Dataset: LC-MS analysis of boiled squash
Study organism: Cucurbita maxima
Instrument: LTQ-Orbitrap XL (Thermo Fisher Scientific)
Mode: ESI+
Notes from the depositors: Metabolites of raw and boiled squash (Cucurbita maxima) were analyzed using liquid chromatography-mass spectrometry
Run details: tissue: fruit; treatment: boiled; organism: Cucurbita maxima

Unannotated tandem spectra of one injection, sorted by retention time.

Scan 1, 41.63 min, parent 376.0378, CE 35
mz,Int.
307.9645,100
308.9518,6

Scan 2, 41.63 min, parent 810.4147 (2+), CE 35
mz,Int.
308.1349,4
665.8129,12
666.5506,15
680.0245,77
681.0046,13
722.4433,13
723.1977,10
727.8580,12
736.3400,100
737.0413,81
788.0502,24
789.0159,6
793.3028,8
794.0685,5
994.3784,6
1065.4039,13
1066.4701,7
1164.4569,28
1165.4578,17
1166.5320,5
1221.4585,14
1222.5643,8

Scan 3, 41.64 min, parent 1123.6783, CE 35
mz,Int.
994.5232,8
1037.5573,4
1065.5663,100
1095.5625,4
1105.6138,24

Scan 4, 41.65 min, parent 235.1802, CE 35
mz,Int.
86.0253,100
87.1069,6

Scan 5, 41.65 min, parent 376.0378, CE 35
mz,Int.
307.9200,100
309.0558,5

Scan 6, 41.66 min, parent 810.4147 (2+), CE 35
mz,Int.
308.1205,4
456.2395,4
665.8769,14
666.5451,11
679.8439,57
680.5157,35
722.6042,23
727.6740,7
736.3638,100
737.0623,79
787.9846,22
788.7802,7
792.7491,5
793.5771,10
994.3334,6
1065.4119,13
1066.5088,6
1164.4753,31
1165.4683,20
1166.4854,5
1221.4904,13
1222.5181,10

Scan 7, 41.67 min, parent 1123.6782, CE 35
mz,Int.
994.5603,7
1037.6376,4
1065.5497,100
1095.5531,4
1105.6075,25

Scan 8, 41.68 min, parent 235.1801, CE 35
mz,Int.
86.0283,100
87.1202,5

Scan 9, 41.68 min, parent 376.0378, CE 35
mz,Int.
307.9521,100
308.8989,8

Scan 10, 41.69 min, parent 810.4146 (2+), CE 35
mz,Int.
308.1508,3
666.0701,15
666.9879,3
679.8069,33
680.5018,32
722.3095,10
723.0818,10
727.7834,6
736.5297,100
737.4776,17
787.8030,9
788.5635,11
793.1027,7
794.0425,3
994.4360,5
1065.4756,8
1066.4531,5
1164.4585,18
1165.5072,14
1166.5703,3
1221.4620,8
1222.5709,7

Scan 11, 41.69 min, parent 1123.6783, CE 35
mz,Int.
994.4833,7
1037.4851,4
1065.5616,100
1095.5679,3
1105.5988,23

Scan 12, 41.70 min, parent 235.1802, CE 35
mz,Int.
86.0327,100
87.0917,5

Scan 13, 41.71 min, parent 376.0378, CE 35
mz,Int.
307.9472,100
308.9150,6

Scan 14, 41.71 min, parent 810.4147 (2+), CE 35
mz,Int.
308.1995,4
666.0929,22
666.9059,4
679.8284,46
680.5037,45
722.6080,21
727.5206,5
736.3638,100
737.0432,66
787.8275,14
788.5632,15
793.1579,10
793.9481,6
994.3384,6
1065.4478,14
1066.5135,6
1164.4204,32
1165.4917,19
1166.5574,5
1221.4774,14
1222.4426,8
1223.4586,4

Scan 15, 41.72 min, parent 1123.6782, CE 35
mz,Int.
994.5239,7
1037.5969,4
1065.5500,100
1095.5781,4
1105.6072,23

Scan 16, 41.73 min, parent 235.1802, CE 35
mz,Int.
86.0225,100
87.0897,5

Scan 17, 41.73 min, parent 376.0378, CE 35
mz,Int.
307.9816,100
308.9562,5

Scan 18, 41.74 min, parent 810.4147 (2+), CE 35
mz,Int.
308.3078,5
439.2382,4
666.1514,29
680.0031,83
681.0063,16
722.6417,19
723.4444,6
728.2039,8
736.3424,100
737.0347,82
788.0751,29
792.6763,4
793.3010,8
794.1597,6
994.3021,8
995.4213,5
1065.4193,14
1066.4843,5
1164.4866,30
1165.4139,18
1221.4858,13
1222.4705,9

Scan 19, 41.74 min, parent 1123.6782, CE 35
mz,Int.
994.5435,7
1037.6251,5
1065.5989,100
1095.5615,4
1105.5872,25

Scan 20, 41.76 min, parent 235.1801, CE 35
mz,Int.
86.0127,100
87.0351,5

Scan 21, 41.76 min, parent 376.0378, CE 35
mz,Int.
307.9269,100
309.0747,7

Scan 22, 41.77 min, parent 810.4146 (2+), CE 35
mz,Int.
308.2977,4
666.0718,23
679.8641,55
680.5693,41
722.3199,12
723.0476,15
727.6157,8
728.4415,4
736.3130,100
736.9941,93
787.7900,18
788.5945,14
793.3704,16
994.3616,8
995.4117,3
1065.4043,13
1066.3971,8
1164.3875,31
1165.5038,18
1166.5457,5
1221.4583,16
1222.5613,10

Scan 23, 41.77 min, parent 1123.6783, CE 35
mz,Int.
994.5995,7
1037.5903,4
1065.5273,100
1066.5388,3
1095.5408,4
1105.5826,23

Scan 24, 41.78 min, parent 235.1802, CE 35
mz,Int.
86.0019,100
87.0135,4

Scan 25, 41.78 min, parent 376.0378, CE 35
mz,Int.
307.9396,100
309.0020,6

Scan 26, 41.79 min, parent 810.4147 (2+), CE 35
mz,Int.
439.1668,3
666.0320,20
666.8592,4
680.0093,80
680.9715,12
722.6908,24
727.3959,3
728.0327,6
736.3586,100
737.0575,81
788.0776,30
789.0198,5
793.5757,10
994.3449,7
995.3734,4
1065.3394,13
1066.4817,7
1164.4867,35
1165.4417,18
1166.5928,6
1221.4009,12
1222.4290,10

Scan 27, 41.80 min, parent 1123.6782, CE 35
mz,Int.
994.5133,7
1037.5823,4
1065.5112,100
1095.5652,3
1105.5854,23

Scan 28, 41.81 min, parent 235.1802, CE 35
mz,Int.
85.9987,100
87.0981,5

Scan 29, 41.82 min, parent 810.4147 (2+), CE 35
mz,Int.
308.0912,4
666.0522,21
679.7879,48
680.5129,44
722.3714,11
723.0681,12
727.6281,8
736.3411,100
737.0385,75
788.0179,22
788.8740,6
793.0974,10
794.0881,6
994.3587,6
995.3013,4
1065.3960,11
1066.4095,6
1164.4585,31
1165.5081,16
1166.5237,5
1221.4504,11
1222.5439,9

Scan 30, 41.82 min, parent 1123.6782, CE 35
mz,Int.
994.6418,7
1037.6008,4
1065.5217,100
1066.5950,4
1095.5262,3
1105.5885,25

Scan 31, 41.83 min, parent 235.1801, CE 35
mz,Int.
86.0479,100
87.0871,5

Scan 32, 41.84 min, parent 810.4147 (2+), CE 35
mz,Int.
308.1880,5
456.1493,4
538.1202,4
666.0192,24
666.9618,4
680.0330,92
681.0034,12
722.7011,25
727.7548,8
736.3397,91
736.9827,100
788.1279,30
792.7486,5
793.6366,14
994.3810,10
1065.4106,14
1066.4174,8
1164.4258,35
1165.4943,23
1166.5596,7
1221.4895,17
1222.5758,7

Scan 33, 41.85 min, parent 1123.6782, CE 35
mz,Int.
994.4520,7
1037.5874,5
1065.5735,100
1095.7126,3
1105.6084,23

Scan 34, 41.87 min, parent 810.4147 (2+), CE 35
mz,Int.
308.1927,5
665.8055,12
666.5090,14
680.0335,84
681.0417,11
722.6509,23
723.5179,3
727.2867,4
727.9149,5
736.3729,100
737.0207,80
788.1519,27
793.1577,11
793.9681,5
994.4117,7
1065.4778,13
1066.4338,7
1164.4901,32
1165.5388,18
1166.5566,4
1221.4701,12
1222.5618,9

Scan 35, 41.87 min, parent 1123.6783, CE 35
mz,Int.
994.5414,7
1037.6038,4
1065.5947,100
1095.5032,3
1105.6024,24

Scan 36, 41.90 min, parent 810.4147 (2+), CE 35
mz,Int.
666.0569,25
666.8623,6
679.5189,8
680.1773,96
722.5565,23
723.5278,6
727.7419,9
728.6111,5
736.3157,99
736.9572,100
787.9438,25
788.6356,10
793.0930,11
793.9454,8
994.3549,9
1065.4008,14
1066.4009,8
1164.4609,34
1165.4590,18
1166.5587,8
1221.5133,19
1222.5905,9

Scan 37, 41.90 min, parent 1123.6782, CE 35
mz,Int.
994.4651,8
1037.5962,4
1065.5640,100
1105.5732,24

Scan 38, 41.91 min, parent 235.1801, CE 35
mz,Int.
85.9825,100
87.0154,5

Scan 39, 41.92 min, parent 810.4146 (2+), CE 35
mz,Int.
665.8019,8
666.5127,10
679.7775,29
680.4938,25
722.5861,14
727.6702,4
736.5552,100
737.4355,14
787.7953,10
788.4677,10
792.8040,4
793.6712,6
994.4094,5
1065.3418,9
1066.4011,4
1164.4325,19
1165.4659,11
1166.6118,3
1221.4490,9
1222.4506,6

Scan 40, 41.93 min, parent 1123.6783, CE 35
mz,Int.
994.5078,8
1037.5687,4
1065.5242,100
1066.5802,3
1095.6259,4
1105.5879,25

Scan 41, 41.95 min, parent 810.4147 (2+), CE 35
mz,Int.
665.8193,8
666.5052,9
679.7104,27
680.5104,33
722.5231,16
727.7531,5
736.5584,100
737.4755,16
788.0187,18
792.7366,3
793.4125,6
994.3785,4
1065.3997,7
1066.4883,5
1164.4580,17
1165.4547,11
1166.4602,4
1221.4788,8
1222.5201,7

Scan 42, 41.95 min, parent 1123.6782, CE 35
mz,Int.
994.5513,8
1037.5735,4
1065.5811,100
1095.5857,3
1105.5845,25

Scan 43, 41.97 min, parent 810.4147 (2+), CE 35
mz,Int.
665.7472,7
666.4604,5
679.9826,54
680.9667,7
722.5906,11
723.6318,3
727.6345,4
736.5938,100
737.5308,12
787.8044,11
788.5987,8
792.7620,3
793.5646,7
994.5161,3
1065.4080,7
1066.3988,5
1164.4073,21
1165.4628,9
1166.5752,4
1221.5278,9
1222.5702,4

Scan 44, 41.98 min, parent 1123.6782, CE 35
mz,Int.
994.4722,7
1037.5612,4
1065.5869,100
1095.5625,3
1105.5924,24

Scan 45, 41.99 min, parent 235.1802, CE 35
mz,Int.
86.0172,100
87.0691,5

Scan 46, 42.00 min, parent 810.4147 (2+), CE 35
mz,Int.
308.1746,4
666.0854,22
680.0405,77
681.0074,12
722.6105,19
723.5431,4
727.7280,6
736.3748,100
737.0309,72
787.8154,16
788.5611,12
793.2142,8
794.0176,6
994.3023,6
995.3602,5
1065.4563,14
1066.4735,5
1164.4321,33
1165.4866,17
1166.5732,5
1221.4233,12
1222.4855,9

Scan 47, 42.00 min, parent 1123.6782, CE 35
mz,Int.
994.5533,7
1037.5804,4
1065.5642,100
1095.5681,3
1105.5830,24

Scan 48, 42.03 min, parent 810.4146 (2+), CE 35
mz,Int.
308.2531,4
666.0202,22
667.0400,4
679.8859,56
680.5186,43
722.3038,11
723.0999,13
727.7635,9
736.2920,100
737.0184,97
788.0281,22
788.8310,6
793.2648,10
794.0866,6
994.3683,8
1065.4207,17
1066.4912,7
1164.4772,33
1165.4976,18
1166.4883,6
1221.5276,14
1222.4597,9

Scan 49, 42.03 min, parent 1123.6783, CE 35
mz,Int.
994.5586,8
1037.5740,4
1065.5701,100
1095.5573,4
1105.6150,23

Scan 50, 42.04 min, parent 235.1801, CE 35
mz,Int.
85.9941,100
87.0346,6

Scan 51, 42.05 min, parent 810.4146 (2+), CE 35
mz,Int.
665.8303,8
666.5984,7
679.7615,33
680.4756,29
722.3472,8
723.0206,8
727.7079,6
736.5479,100
737.4622,15
787.7961,9
788.5640,10
793.0943,7
994.2894,4
1065.3717,9
1066.4054,5
1164.5090,19
1165.5244,11
1166.5186,4
1221.5295,8
1222.4680,6

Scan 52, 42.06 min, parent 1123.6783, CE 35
mz,Int.
994.5071,7
1037.5762,4
1065.5471,100
1095.5337,3
1105.5449,23

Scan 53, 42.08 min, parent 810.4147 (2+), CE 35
mz,Int.
308.1593,5
665.8503,13
666.6935,14
680.0020,87
680.9004,11
722.3962,11
723.0588,14
728.1216,7
736.2866,98
736.9841,100
787.9475,20
788.6925,11
793.1940,10
794.0566,6
994.3323,7
1065.4187,13
1066.4379,8
1164.4291,34
1165.5007,16
1166.4966,6
1221.4801,13
1222.4672,9

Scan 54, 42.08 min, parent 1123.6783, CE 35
mz,Int.
994.5198,8
1037.5490,5
1065.5657,100
1066.5383,4
1095.6323,4
1105.6062,24

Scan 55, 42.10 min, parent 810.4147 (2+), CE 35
mz,Int.
308.1782,4
456.1873,5
666.0950,25
679.8087,53
680.5034,52
722.3318,11
723.0784,12
727.7245,12
736.2863,100
736.9894,77
787.8668,19
788.6235,13
793.1926,14
793.9019,4
994.3203,8
1065.4290,15
1066.4102,7
1164.4539,32
1165.5253,20
1166.5474,6
1221.4696,15
1222.5160,11

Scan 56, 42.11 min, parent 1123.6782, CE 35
mz,Int.
994.5248,7
1037.5923,4
1065.5583,100
1095.5272,3
1105.5391,24

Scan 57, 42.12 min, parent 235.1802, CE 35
mz,Int.
86.0091,100
87.0512,6

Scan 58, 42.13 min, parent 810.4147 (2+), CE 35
mz,Int.
666.0606,13
666.7547,4
680.0099,55
680.9217,7
722.6487,14
727.6566,6
736.5524,100
737.4189,14
788.1093,16
788.9473,5
793.3036,9
994.4764,3
1065.3525,10
1066.3931,5
1164.4419,20
1165.5171,12
1221.4729,9
1222.5100,7

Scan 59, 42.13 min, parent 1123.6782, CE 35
mz,Int.
994.4713,7
1037.5750,4
1065.5597,100
1095.6102,4
1105.6104,24

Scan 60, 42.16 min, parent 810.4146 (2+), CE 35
mz,Int.
308.1056,3
666.1265,22
679.7823,44
680.3934,34
681.0130,9
722.5663,20
727.7047,7
736.3666,100
737.0378,63
787.8292,13
788.4634,16
792.6791,3
793.3148,8
994.4051,6
1065.4570,12
1066.5751,6
1164.5061,29
1165.5253,16
1166.5635,6
1221.5447,12
1222.5186,9
1223.5436,3

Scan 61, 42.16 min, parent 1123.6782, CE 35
mz,Int.
994.4976,8
1037.5416,4
1065.5940,100
1095.7509,3
1105.5939,25

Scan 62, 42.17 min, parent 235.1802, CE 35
mz,Int.
86.0297,100
87.1535,5

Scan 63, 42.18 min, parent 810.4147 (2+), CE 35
mz,Int.
665.8274,8
666.5699,8
679.7383,29
680.5602,28
722.3543,7
723.0426,6
728.0005,3
736.5242,100
737.4466,14
787.7592,9
788.3732,7
789.0921,4
793.1168,7
793.7478,3
994.4311,4
1065.3359,8
1066.4480,4
1164.5200,20
1165.5253,10
1166.5039,4
1221.4862,8
1222.4406,5
